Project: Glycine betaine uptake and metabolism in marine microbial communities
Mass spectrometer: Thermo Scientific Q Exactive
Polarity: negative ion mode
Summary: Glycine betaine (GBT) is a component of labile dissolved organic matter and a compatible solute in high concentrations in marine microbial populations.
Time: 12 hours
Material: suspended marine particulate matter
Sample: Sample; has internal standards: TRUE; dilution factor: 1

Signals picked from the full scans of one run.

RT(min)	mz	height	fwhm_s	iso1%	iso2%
8.08	146.0714	8.0e4	9	-	-
8.09	168.8353	9.1e5	28	-	-
8.09	60.8695	7.4e5	10	-	-
8.09	215.1284	3.8e5	12	-	-
8.09	164.0344	3.2e5	19	-	-
8.09	208.0610	1.8e5	21	-	-
8.09	193.0500	1.2e5	10	-	-
8.11	172.8293	7.6e5	25	-	-
8.11	138.8742	3.9e5	17	-	-
8.11	136.8764	3.2e5	18	-	-
8.11	180.8588	1.8e5	68	-	-
8.11	130.9562	9.7e4	9	-	-
8.11	139.0155	9.5e4	20	-	-
8.13	132.8991	1.7e5	43	-	-
8.16	61.0164	6.2e5	6	-	-
8.16	208.9341	5.6e5	17	-	-
8.16	174.8279	2.9e5	20	-	-
8.16	182.9294	1.5e5	10	-	-
8.16	120.0443	1.4e5	4	-	-
8.16	150.8855	1.0e5	23	-	-
8.16	146.0237	8.6e4	5	-	-
8.16	92.9587	8.6e4	7	-	-
8.17	188.0921	2.3e5	13	-	-
8.17	173.0818	1.0e5	11	-	-
8.19	145.0509	5.7e5	6	-	-
8.19	92.0241	4.9e5	6	-	-
8.19	65.0133	4.0e5	5	-	-
8.19	68.0129	3.4e5	10	-	-
8.19	107.0432	3.2e5	7	-	-
8.19	118.0399	3.2e5	6	-	-
8.19	163.0615	3.1e5	4	-	-
8.19	157.0510	2.9e5	13	-	-
8.19	121.0507	2.7e5	13	-	-
8.19	175.0617	2.4e5	6	-	-
8.19	110.0347	2.0e5	21	-	-
8.19	210.9310	2.0e5	13	-	-
8.19	107.0239	1.8e5	10	-	-
8.19	65.9972	1.8e5	9	-	-
8.19	162.0663	1.2e5	12	-	-
8.19	93.0081	1.1e5	14	-	-
8.19	194.9052	9.0e4	6	-	-
8.19	312.9087	6.9e4	7	-	-
8.20	155.9101	5.4e5	23	-	-
8.20	164.8386	8.9e4	10	-	-
8.22	60.9570	2.4e5	14	-	-
8.22	177.8591	1.3e5	39	-	-
8.22	100.0393	9.4e4	9	-	-
8.23	60.9673	3.0e5	8	-	-
8.23	61.0047	1.9e5	15	-	-
8.23	286.9119	1.7e5	24	-	-
8.23	125.0344	1.3e5	14	-	-
8.23	162.8416	1.1e5	7	-	-
8.25	134.8639	6.1e5	100	-	-
8.25	61.0093	1.1e5	28	-	-
8.25	128.9981	9.6e4	10	-	-
8.27	129.8918	3.0e5	31	-	-
8.27	87.0187	1.1e5	50	-	-
8.27	129.0910	9.0e4	61	-	-
8.28	60.9665	1.0e6	4	-	-
8.28	135.8937	3.1e5	52	-	-
8.28	137.8907	1.2e5	26	-	-
8.28	159.9045	1.1e5	24	-	-
8.28	157.0115	7.9e4	9	-	-
8.30	157.9073	4.5e5	26	-	-
8.30	268.8012	9.5e4	14	-	-
8.31	61.0015	6.2e5	7	-	-
8.31	175.0616	1.2e5	10	-	-
8.33	60.9830	9.8e5	16	-	-
8.33	176.8580	8.2e4	40	-	-
8.34	115.0389	1.2e5	24	-	-
8.34	182.8608	9.8e4	12	-	-
8.34	266.8036	8.5e4	14	-	-
8.36	61.0358	2.2e5	13	-	-
8.36	257.9390	1.8e5	7	-	-
8.38	61.0272	1.9e5	25	-	-
8.38	65.0133	1.8e5	17	-	-
8.38	92.0493	9.4e4	33	-	-
8.39	61.0003	7.8e5	27	-	-
8.39	178.8581	1.3e5	30	-	-
8.39	74.9606	1.1e5	30	-	-
8.41	171.0667	3.8e5	4	-	-
8.41	131.0352	3.3e5	4	-	-
8.41	90.0085	1.2e5	7	-	-
8.41	239.1125	6.7e4	13	-	-
8.42	199.1697	9.2e4	34	-	-
8.42	107.0370	7.4e4	9	-	-
8.44	136.8619	2.8e5	92	-	-
8.46	60.9666	8.4e5	6	-	-
8.46	61.0164	6.2e5	7	-	-
8.46	169.0974	9.6e4	21	-	-
8.46	99.9689	6.1e4	5	-	-
8.47	60.9829	8.1e5	12	-	-
8.47	96.9208	2.2e5	56	-	-
8.47	231.1235	1.1e5	14	-	-
8.47	72.0078	1.1e5	19	-	-
8.47	232.9243	9.9e4	29	-	-
8.52	60.9790	1.5e5	13	-	-
8.52	182.8559	6.7e4	20	-	-
8.52	128.0342	6.2e4	20	-	-
8.52	164.8385	5.5e4	19	-	-
